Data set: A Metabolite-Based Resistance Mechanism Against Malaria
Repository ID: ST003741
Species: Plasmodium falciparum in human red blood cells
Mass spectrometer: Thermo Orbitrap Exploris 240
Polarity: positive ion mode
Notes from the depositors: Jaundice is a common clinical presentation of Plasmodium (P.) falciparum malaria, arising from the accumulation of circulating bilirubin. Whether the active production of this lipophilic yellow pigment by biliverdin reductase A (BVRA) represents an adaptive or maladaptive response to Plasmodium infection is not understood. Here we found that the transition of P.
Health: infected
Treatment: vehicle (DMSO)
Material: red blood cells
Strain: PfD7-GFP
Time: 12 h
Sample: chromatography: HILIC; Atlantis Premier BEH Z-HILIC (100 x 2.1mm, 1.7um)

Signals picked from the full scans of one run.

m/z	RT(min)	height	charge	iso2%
892.2333	14.68	1.9e5	-	-
887.9965	14.68	1.8e5	-	-
896.7018	14.68	1.6e5	-	-
779.6089	14.68	1.5e5	-	-
837.2751	14.68	1.3e5	-	-
894.4057	14.68	1.2e5	-	-
846.6071	14.68	1.1e5	-	-
893.9365	14.68	9.7e4	-	-
182.1648	14.68	6.3e4	-	-
837.4975	14.69	9.2e4	3	-
898.6462	14.69	8.2e4	-	-
287.0803	14.69	7.2e4	-	-
805.7922	14.69	6.8e4	-	-
157.1333	14.69	5.9e4	-	-
721.2873	14.71	4.1e5	-	-
843.5554	14.71	3.2e5	-	-
844.6073	14.71	1.3e5	-	-
124.0390	14.71	1.0e5	-	-
892.7037	14.71	9.1e4	-	-
885.7980	14.71	8.8e4	-	-
842.7771	14.72	1.7e5	-	-
795.6317	14.72	1.4e5	-	-
688.4564	14.72	1.1e5	-	-
886.9968	14.72	9.4e4	-	-
61.0395	14.72	6.3e4	-	-
890.1159	14.74	1.9e5	-	-
794.2078	14.74	1.7e5	-	-
757.7010	14.74	1.6e5	-	-
794.3140	14.74	1.6e5	-	-
889.4671	14.74	1.2e5	-	-
798.6845	14.74	1.1e5	-	-
342.1390	14.74	1.1e5	-	-
840.0533	14.74	7.3e4	-	-
840.2764	14.75	2.7e5	-	-
892.4104	14.75	2.0e5	-	-
891.5263	14.75	1.9e5	-	-
849.2738	14.75	1.5e5	-	-
759.1004	14.75	1.4e5	-	-
839.8885	14.75	1.2e5	-	-
845.1080	14.75	1.1e5	-	-
755.0483	14.75	9.5e4	-	-
795.7356	14.75	9.3e4	-	-
849.1103	14.75	9.0e4	-	-
837.1640	14.75	8.6e4	-	-
844.4965	14.77	2.8e5	-	-
838.0519	14.77	2.7e5	-	-
795.8948	14.77	1.2e5	-	-
151.0962	14.77	1.0e5	-	-
449.0764	14.77	8.3e4	-	-
850.1697	14.79	1.9e5	-	-
887.3491	14.79	1.6e5	-	-
799.9963	14.79	1.2e5	-	-
894.1709	14.79	1.2e5	-	-
894.4667	14.79	1.1e5	-	-
427.0945	14.80	4.1e5	-	-
891.2946	14.80	2.3e5	-	-
431.1015	14.80	2.1e5	-	-
802.3132	14.80	2.1e5	-	-
850.2793	14.80	2.0e5	-	-
796.4206	14.80	1.7e5	-	-
755.0993	14.80	1.6e5	-	-
893.7038	14.80	1.5e5	-	-
839.2779	14.80	1.4e5	-	-
802.2599	14.80	1.4e5	-	-
888.4660	14.80	1.3e5	-	-
839.8323	14.80	1.3e5	-	-
899.2898	14.80	8.9e4	-	-
88.5504	14.80	6.5e4	-	-
368.2192	14.80	6.3e4	-	-
805.5281	14.82	1.6e5	-	-
723.3352	14.82	1.5e5	-	-
723.2880	14.82	1.5e5	-	-
844.0542	14.82	1.5e5	-	-
846.5504	14.82	1.4e5	2	-
758.6507	14.82	1.2e5	-	-
779.4268	14.82	1.2e5	-	-
844.7729	14.82	1.2e5	-	-
758.0501	14.82	1.1e5	-	-
896.9381	14.82	1.0e5	-	-
846.4948	14.82	9.4e4	-	-
848.1111	14.82	7.7e4	-	-
795.0518	14.83	2.4e5	-	-
800.2092	14.83	1.9e5	-	-
888.5265	14.83	1.5e5	-	-
893.7601	14.83	1.3e5	-	-
896.8812	14.83	1.3e5	-	-
837.4399	14.83	1.2e5	-	-
794.5250	14.83	1.2e5	-	-
756.9501	14.83	1.1e5	-	-
857.7691	14.83	9.2e4	-	-
798.6321	14.83	7.8e4	-	-
839.0535	14.85	2.9e5	-	-
798.3685	14.85	1.6e5	-	-
802.5239	14.85	1.6e5	-	-
894.2301	14.85	1.2e5	-	-
886.6998	14.85	1.1e5	1	-
840.8890	14.85	1.1e5	-	-
801.3137	14.85	9.7e4	-	-
760.1483	14.85	9.5e4	-	-
886.5235	14.85	9.1e4	-	-
758.4003	14.85	6.9e4	-	-
843.2199	14.86	1.5e5	-	-
794.9465	14.86	1.4e5	-	-
798.9453	14.86	1.2e5	-	-
796.5268	14.86	1.2e5	-	-
858.3917	14.86	9.7e4	-	-
137.0455	14.86	6.9e4	-	-
846.9414	14.88	3.8e5	-	-
796.6830	14.88	1.8e5	-	-
840.1646	14.88	1.8e5	-	-
893.5289	14.88	1.7e5	-	-
805.7925	14.88	1.6e5	-	-
842.9990	14.88	1.6e5	-	-
847.1086	14.88	1.5e5	-	-
779.5176	14.88	1.5e5	-	-
758.4506	14.88	1.4e5	-	-
688.5019	14.88	1.4e5	-	-
759.7009	14.88	1.3e5	-	-
813.1624	14.88	1.3e5	-	-
795.3671	14.88	1.1e5	-	-
848.4397	14.88	1.1e5	-	-
886.3490	14.88	8.8e4	-	-
813.2137	14.89	1.0e5	-	-
758.5007	14.89	8.7e4	-	-
835.6075	14.89	7.3e4	3	-
795.9471	14.91	1.5e5	-	-
838.6091	14.91	1.5e5	-	-
721.5739	14.91	1.4e5	-	-
844.9985	14.91	9.5e4	-	-
800.0490	14.92	1.9e5	-	-
756.5002	14.92	1.7e5	-	-
893.8189	14.92	1.5e5	-	-
837.8861	14.92	1.4e5	-	-
839.3321	14.92	1.4e5	-	-
793.8924	14.92	1.2e5	-	-
837.8330	14.92	9.9e4	-	-
887.8195	14.92	8.8e4	-	-
796.1574	14.94	4.0e5	-	-
797.9475	14.94	2.1e5	-	-
893.5867	14.94	1.5e5	-	-
850.5590	14.94	1.4e5	-	-
888.8208	14.94	1.2e5	-	-
779.3348	14.94	1.2e5	-	-
794.6831	14.95	2.5e5	-	-
721.5255	14.95	2.2e5	-	-
887.1728	14.95	2.0e5	-	-
798.8941	14.95	1.5e5	-	-
799.8912	14.95	1.4e5	-	-
796.6303	14.95	1.0e5	-	-
840.8309	14.97	2.3e5	-	-
843.2735	14.97	1.6e5	-	-
805.4234	14.97	1.2e5	-	-
857.1678	14.97	1.2e5	-	-
688.6382	14.97	1.0e5	-	-
762.3982	14.97	9.2e4	-	-
759.4012	14.98	5.4e5	-	-
839.1089	14.98	2.3e5	-	-
798.4207	14.98	2.0e5	-	-
858.2268	14.98	1.5e5	-	-
839.7757	14.98	1.3e5	-	-
848.9387	14.98	1.3e5	-	-
848.3287	14.98	1.3e5	-	-
802.4720	14.98	1.2e5	-	-
765.4531	14.98	1.1e5	-	-
892.7613	14.98	1.0e5	-	-
753.6996	14.98	7.5e4	-	-
840.3882	15.00	5.0e5	-	-
799.9441	15.00	2.2e5	-	-
837.9410	15.00	2.2e5	-	-
896.7616	15.00	1.9e5	-	-
800.3121	15.00	1.7e5	-	-
795.5776	15.00	1.4e5	-	-
802.2599	15.00	1.3e5	-	-
800.4199	15.00	1.3e5	-	-
837.1640	15.00	1.2e5	-	-
813.2683	15.00	7.1e4	-	-
98.9810	15.00	6.4e4	-	-
896.3475	15.02	1.7e5	-	-
755.0498	15.02	1.6e5	-	-
844.1030	15.02	1.6e5	-	-
892.2926	15.02	1.5e5	-	-
759.0998	15.02	1.5e5	-	-
754.8986	15.02	1.5e5	-	-
837.2194	15.02	1.4e5	-	-
395.1225	15.02	1.4e5	-	-
843.0548	15.02	1.3e5	-	-
688.5023	15.02	1.1e5	-	-
896.8778	15.02	1.1e5	-	-
894.6423	15.02	9.9e4	-	-
793.6830	15.02	9.8e4	-	-
889.1751	15.02	8.9e4	-	-
352.2452	15.02	6.6e4	-	-
756.6514	15.03	2.4e5	-	-
839.6654	15.03	1.9e5	-	-
850.2257	15.03	1.9e5	-	-
838.3299	15.03	1.5e5	-	-
759.1502	15.03	1.4e5	-	-
845.7175	15.03	9.4e4	-	-
887.8820	15.03	7.2e4	-	-
250.1773	15.03	7.1e4	-	-
